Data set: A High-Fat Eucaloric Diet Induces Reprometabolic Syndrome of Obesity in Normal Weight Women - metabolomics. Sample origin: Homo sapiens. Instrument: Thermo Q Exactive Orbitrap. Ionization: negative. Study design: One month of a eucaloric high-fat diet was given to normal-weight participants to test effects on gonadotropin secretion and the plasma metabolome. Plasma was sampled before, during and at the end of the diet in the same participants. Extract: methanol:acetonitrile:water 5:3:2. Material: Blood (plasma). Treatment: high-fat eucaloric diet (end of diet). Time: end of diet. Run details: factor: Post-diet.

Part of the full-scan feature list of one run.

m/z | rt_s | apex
137.071 | 140 | 1.0e5
443.280 | 140 | 8.2e4
169.061 | 140 | 7.1e4
218.068 | 140 | 7.0e4
566.347 | 140 | 5.7e4
178.061 | 141 | 3.4e5
199.073 | 141 | 3.3e5
149.082 | 141 | 2.7e5
119.035 | 141 | 2.6e5
203.093 | 141 | 2.3e5
197.083 | 141 | 2.0e5
117.045 | 141 | 2.0e5
218.104 | 141 | 2.0e5
180.077 | 141 | 1.9e5
93.044 | 141 | 1.9e5
112.050 | 141 | 1.9e5
240.100 | 141 | 1.7e5
253.121 | 141 | 1.7e5
158.054 | 141 | 1.6e5
92.032 | 141 | 1.5e5
152.082 | 141 | 1.4e5
190.109 | 141 | 1.2e5
94.028 | 141 | 1.2e5
147.055 | 141 | 1.0e5
181.051 | 141 | 1.0e5
270.111 | 141 | 9.7e4
217.084 | 141 | 9.4e4
545.210 | 141 | 9.3e4
158.035 | 141 | 9.1e4
145.059 | 141 | 8.8e4
173.065 | 141 | 8.4e4
129.029 | 141 | 7.4e4
168.077 | 141 | 7.2e4
221.104 | 141 | 7.1e4
84.020 | 141 | 7.1e4
467.321 | 141 | 6.8e4
139.061 | 141 | 6.3e4
205.966 | 141 | 6.1e4
468.235 | 141 | 1.0e5
283.228 | 141 | 9.7e4
744.548 | 141 | 4.8e4
527.254 | 142 | 1.9e5
617.483 | 142 | 1.0e5
285.244 | 142 | 8.8e4
102.955 | 142 | 6.5e4
161.913 | 142 | 5.5e4
493.284 | 142 | 4.9e4
472.259 | 142 | 7.2e4
418.344 | 142 | 5.9e4
885.550 | 142 | 5.9e4
617.063 | 143 | 1.7e5
522.261 | 143 | 5.7e4
509.261 | 143 | 1.7e5
257.212 | 143 | 2.1e5
481.354 | 143 | 8.6e4
135.894 | 143 | 6.9e4
237.089 | 144 | 3.4e5
266.116 | 144 | 3.0e5
211.073 | 144 | 3.0e5
204.089 | 144 | 2.8e5
155.035 | 144 | 2.6e5
133.040 | 144 | 2.5e5
187.073 | 144 | 2.3e5
115.029 | 144 | 2.1e5
202.109 | 144 | 2.1e5
148.070 | 144 | 1.6e5
215.094 | 144 | 1.2e5
172.051 | 144 | 9.5e4
185.057 | 144 | 8.2e4
249.186 | 144 | 2.9e5
226.073 | 144 | 1.3e5
244.084 | 144 | 8.2e4
291.112 | 144 | 7.6e4
290.116 | 144 | 7.5e4
162.030 | 144 | 7.0e4
103.039 | 144 | 6.8e4
529.466 | 144 | 3.0e5
443.281 | 144 | 2.8e5
607.444 | 144 | 2.1e5
267.158 | 144 | 1.6e5
275.202 | 144 | 1.4e5
116.931 | 144 | 8.2e4
396.349 | 144 | 7.2e4
864.577 | 144 | 6.8e4
389.344 | 144 | 6.1e4
122.032 | 144 | 5.8e4
297.244 | 145 | 3.9e5
214.109 | 145 | 3.5e5
252.100 | 145 | 3.3e5
122.071 | 145 | 3.3e5
176.093 | 145 | 3.2e5
215.105 | 145 | 3.1e5
241.121 | 145 | 2.9e5
243.100 | 145 | 2.8e5
226.110 | 145 | 2.5e5
254.116 | 145 | 2.5e5
175.098 | 145 | 2.4e5
134.059 | 145 | 2.4e5
110.071 | 145 | 2.1e5
280.132 | 145 | 2.0e5
229.121 | 145 | 1.9e5
257.116 | 145 | 1.9e5
160.070 | 145 | 1.9e5
265.121 | 145 | 1.7e5
268.132 | 145 | 1.5e5
163.098 | 145 | 1.4e5
162.086 | 145 | 1.3e5
249.089 | 145 | 1.3e5
305.127 | 145 | 1.2e5
236.094 | 145 | 1.2e5
269.116 | 145 | 1.2e5
148.087 | 145 | 1.2e5
240.089 | 145 | 1.1e5
267.100 | 145 | 1.1e5
319.143 | 145 | 1.1e5
256.132 | 145 | 1.0e5
203.105 | 145 | 1.0e5
276.101 | 145 | 1.0e5
119.048 | 145 | 9.9e4
296.127 | 145 | 9.7e4
209.083 | 145 | 8.6e4
244.120 | 145 | 8.5e4
232.084 | 145 | 8.4e4
281.128 | 145 | 8.4e4
235.074 | 145 | 8.3e4
246.100 | 145 | 8.0e4
154.040 | 145 | 7.6e4
268.096 | 145 | 6.4e4
259.095 | 145 | 6.2e4
164.057 | 145 | 6.4e4
66.008 | 146 | 2.6e5
97.003 | 146 | 1.1e5
214.092 | 146 | 9.2e4
263.105 | 146 | 9.0e4
226.093 | 146 | 8.7e4
253.085 | 146 | 8.6e4
177.041 | 146 | 8.3e4
245.116 | 146 | 7.7e4
213.078 | 146 | 7.5e4
113.071 | 146 | 7.2e4
168.077 | 146 | 7.1e4
779.518 | 146 | 2.5e5
463.344 | 146 | 8.8e4
528.256 | 146 | 8.1e4
657.336 | 146 | 7.9e4
578.347 | 146 | 6.3e4
111.055 | 146 | 1.9e5
299.202 | 146 | 1.5e5
176.057 | 146 | 1.4e5
179.093 | 146 | 1.3e5
160.087 | 146 | 1.2e5
199.062 | 146 | 1.2e5
197.058 | 146 | 1.1e5
145.059 | 146 | 1.0e5
341.270 | 146 | 8.9e4
633.460 | 146 | 8.2e4
135.038 | 146 | 8.1e4
205.109 | 146 | 7.9e4
373.278 | 146 | 6.3e4
124.014 | 146 | 6.1e4
453.239 | 146 | 5.1e4
206.068 | 147 | 5.2e4
299.259 | 147 | 3.7e5
446.242 | 147 | 1.2e5
306.201 | 147 | 1.2e5
510.263 | 147 | 8.9e4
375.314 | 147 | 8.0e4
615.360 | 147 | 7.7e4
142.019 | 147 | 7.6e4
831.676 | 147 | 6.9e4
279.233 | 147 | 6.7e4
161.913 | 147 | 5.2e4
165.040 | 147 | 2.9e5
526.203 | 147 | 1.8e5
223.028 | 147 | 1.5e5
240.059 | 147 | 1.5e5
780.521 | 148 | 1.4e5
377.274 | 148 | 1.2e5
513.238 | 148 | 1.1e5
483.369 | 148 | 8.8e4
84.020 | 148 | 8.2e4
417.303 | 148 | 7.7e4
672.353 | 148 | 5.9e4
270.111 | 148 | 5.9e4
129.029 | 148 | 5.4e4
301.218 | 148 | 3.6e5
535.274 | 148 | 1.5e5
521.390 | 148 | 1.3e5
527.201 | 148 | 8.4e4
785.671 | 149 | 6.9e4
493.285 | 149 | 5.5e4
149.035 | 149 | 5.0e4
251.202 | 150 | 2.7e5
271.228 | 150 | 2.0e5
361.278 | 150 | 1.5e5
549.290 | 150 | 1.0e5
135.894 | 150 | 8.7e4
77.258 | 150 | 9.4e4
135.944 | 150 | 6.2e4
463.344 | 150 | 4.9e4
